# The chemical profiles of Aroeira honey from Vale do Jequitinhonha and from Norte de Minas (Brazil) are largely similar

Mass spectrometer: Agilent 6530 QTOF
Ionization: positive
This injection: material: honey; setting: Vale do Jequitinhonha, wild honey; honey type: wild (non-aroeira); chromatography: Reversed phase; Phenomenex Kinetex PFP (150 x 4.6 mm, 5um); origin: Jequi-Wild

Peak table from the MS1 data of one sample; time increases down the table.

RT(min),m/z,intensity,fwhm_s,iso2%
7.50,105.070,1.3e3,3,-
7.50,363.116,1.2e3,6,-
7.50,273.223,1.0e3,12,-
7.50,161.094,9.6e2,3,-
7.51,329.173,3.5e3,8,-
7.51,300.181,2.8e3,4,-
7.51,185.111,1.6e3,13,-
7.51,325.271,1.5e3,25,-
7.51,255.271,1.4e3,3,-
7.51,140.956,1.3e3,5,-
7.51,216.125,9.8e2,17,-
7.51,277.180,9.7e2,5,-
7.51,271.260,9.7e2,5,-
7.52,133.064,1.2e3,10,-
7.52,138.963,1.2e3,18,-
7.52,234.149,1.0e3,32,-
7.53,943.992,2.3e3,16,-
7.53,100.957,1.9e3,9,-
7.54,382.147,1.9e3,4,-
7.54,313.177,1.4e3,5,-
7.54,137.963,1.3e3,12,-
7.54,379.284,1.1e3,8,-
7.54,295.166,1.0e3,3,-
7.54,310.129,1.3e3,11,-
7.54,317.115,1.2e3,10,-
7.54,351.079,1.1e3,5,-
7.54,271.206,1.0e3,8,-
7.55,322.202,2.8e3,4,-
7.55,362.122,1.2e3,6,-
7.55,174.058,1.1e3,5,-
7.55,394.301,9.9e2,13,-
7.56,192.067,1.6e3,4,-
7.56,422.326,1.1e3,7,-
7.56,114.950,1.0e3,6,-
7.57,127.039,2.5e3,13,-
7.57,254.102,1.3e3,4,-
7.58,134.894,1.2e3,7,-
7.58,365.130,1.1e3,4,-
7.58,367.098,9.6e2,6,-
7.59,362.125,1.5e3,5,-
7.59,313.181,1.2e3,6,-
7.59,104.108,9.9e2,15,-
7.59,271.265,9.7e2,7,-
7.60,125.024,1.5e3,4,-
7.60,391.205,1.0e3,12,-
7.60,193.928,1.0e3,3,-
7.61,153.055,1.9e3,5,-
7.61,223.064,1.0e3,20,-
7.62,134.945,1.2e3,6,-
7.62,141.004,1.2e3,10,-
7.62,122.056,1.2e3,7,-
7.63,174.994,1.2e3,9,-
7.64,265.023,1.6e3,19,-
7.64,170.997,1.5e3,22,-
7.64,216.066,1.0e3,5,-
7.65,136.063,2.1e3,4,-
7.65,138.068,2.0e3,3,-
7.65,298.099,1.6e3,4,-
7.65,144.980,1.1e3,4,-
7.65,123.046,1.0e3,6,-
7.65,429.241,1.0e3,15,-
7.65,362.210,9.6e2,5,-
7.65,323.074,2.5e3,4,-
7.65,138.065,1.7e3,5,-
7.65,122.969,1.3e3,15,-
7.65,166.960,1.0e3,26,-
7.67,391.285,3.1e3,79,-
7.67,441.298,1.2e3,51,-
7.67,145.122,9.5e2,13,-
7.68,334.126,1.2e3,4,-
7.69,151.030,1.1e3,19,-
7.70,524.261,3.0e3,5,-
7.70,325.274,1.6e3,7,-
7.70,320.114,1.6e3,5,-
7.71,358.151,3.8e3,12,-
7.71,381.147,3.2e3,5,-
7.71,116.931,1.6e3,5,-
7.71,138.968,1.1e3,7,-
7.71,350.123,1.0e3,25,-
7.72,269.115,1.6e3,4,-
7.72,153.054,1.3e3,4,-
7.74,134.060,1.9e3,5,-
7.74,144.045,9.9e2,4,-
7.75,262.136,2.2e3,12,-
7.75,182.083,1.3e3,7,-
7.76,153.139,3.0e3,43,-
7.76,256.097,2.2e3,5,-
7.76,116.933,1.5e3,5,-
7.76,134.893,1.1e3,8,-
7.76,141.004,9.9e2,6,-
7.79,149.060,1.9e3,10,-
7.79,146.060,1.5e3,6,-
7.79,291.163,1.4e3,12,-
7.79,309.058,1.2e3,6,-
7.79,123.100,1.2e3,7,-
7.80,308.171,3.7e3,10,-
7.80,367.152,2.3e3,4,-
7.80,303.146,1.3e3,17,-
7.81,275.111,2.4e3,13,-
7.81,188.106,1.3e3,4,-
7.81,174.993,1.2e3,12,-
7.81,217.105,1.1e3,6,-
7.81,277.096,1.0e3,9,-
7.81,234.112,1.0e3,4,-
7.83,272.150,1.0e3,10,-
7.84,347.087,9.7e2,7,-
7.85,227.127,2.3e3,5,-
7.85,286.120,1.7e3,3,-
7.86,273.187,1.6e3,7,-
7.86,127.073,1.3e3,19,-
7.86,178.087,1.3e3,5,-
7.86,579.291,9.5e2,3,-
7.87,292.120,3.7e3,4,-
7.87,152.984,1.6e3,4,-
7.87,167.071,1.1e3,4,-
7.88,319.130,1.7e3,5,-
7.88,341.267,1.4e3,30,-
7.88,394.302,1.1e3,13,-
7.89,204.103,1.9e3,4,-
7.89,116.071,1.1e3,11,-
7.90,323.111,2.1e3,8,-
7.90,273.220,9.6e2,8,-
7.91,362.210,1.0e3,5,-
7.91,334.106,1.0e3,33,-
7.92,350.124,3.8e3,5,-
7.92,265.024,1.6e3,6,-
7.92,107.050,1.1e3,8,-
7.92,122.970,1.3e3,17,-
7.93,387.162,1.5e3,7,-
7.93,351.124,1.4e3,6,-
7.93,309.125,1.1e3,16,-
7.93,241.029,1.0e3,3,-
7.95,289.113,1.4e3,5,-
7.95,318.097,9.8e2,4,-
7.96,123.044,2.4e3,4,-
7.96,109.066,2.1e3,5,-
7.96,135.080,2.1e3,4,-
7.96,484.255,2.0e3,28,-
7.96,349.140,1.4e3,7,-
7.96,108.080,1.4e3,4,-
7.97,524.260,2.8e3,5,-
7.97,143.034,1.9e3,21,-
7.97,167.032,1.4e3,10,-
7.98,231.121,2.7e3,14,-
7.98,126.949,1.5e3,5,-
7.98,391.206,1.3e3,18,-
7.98,126.967,1.2e3,9,-
7.99,149.061,1.6e3,4,-
7.99,217.108,1.2e3,8,-
7.99,144.102,1.2e3,23,-
7.99,419.318,1.1e3,12,-
8.00,151.114,1.2e3,6,-
8.01,378.118,3.9e3,4,-
8.01,414.270,2.8e3,71,-
8.01,140.958,1.2e3,11,-
8.01,207.033,1.1e3,5,-
8.01,119.087,1.0e3,12,-
8.02,112.956,1.7e3,25,-
8.02,330.189,1.4e3,7,-
8.02,383.128,9.7e2,3,-
8.03,289.089,1.7e3,12,-
8.03,365.105,1.4e3,11,-
8.03,119.050,1.2e3,7,-
8.03,152.985,1.0e3,3,-
8.04,391.210,1.5e3,6,-
8.04,105.043,1.2e3,4,-
8.04,126.949,9.6e2,4,-
8.04,153.091,9.5e2,7,-
8.05,445.796,1.9e3,25,-
8.05,218.997,1.3e3,6,-
8.05,267.159,1.1e3,6,-
8.06,154.088,1.6e3,4,-
8.06,152.904,1.2e3,18,-
8.06,382.150,1.2e3,13,-
8.06,180.976,1.1e3,7,-
8.06,263.124,1.0e3,4,-
8.07,196.097,1.9e3,6,-
8.07,351.081,1.6e3,28,-
8.07,152.981,1.6e3,14,-
8.07,280.119,1.5e3,6,-
8.08,353.303,2.2e3,45,-
8.08,170.997,1.3e3,13,-
8.08,191.002,1.4e3,6,-
8.08,324.115,1.3e3,5,-
8.08,382.146,1.1e3,9,-
8.09,323.075,2.0e3,6,-
8.09,129.054,1.4e3,7,-
8.09,219.049,1.4e3,9,-
8.09,441.802,1.2e3,50,-
8.10,227.126,2.4e3,4,-
8.10,372.171,1.5e3,6,-
8.10,393.222,1.3e3,7,-
8.11,244.942,2.0e3,80,-
8.11,134.942,1.3e3,2,-
8.11,210.078,1.2e3,5,-
8.11,135.045,1.0e3,11,-
8.12,277.118,1.1e3,4,-
8.13,259.109,1.0e3,3,-
8.13,303.143,1.2e3,8,-
8.14,431.182,1.6e3,5,-
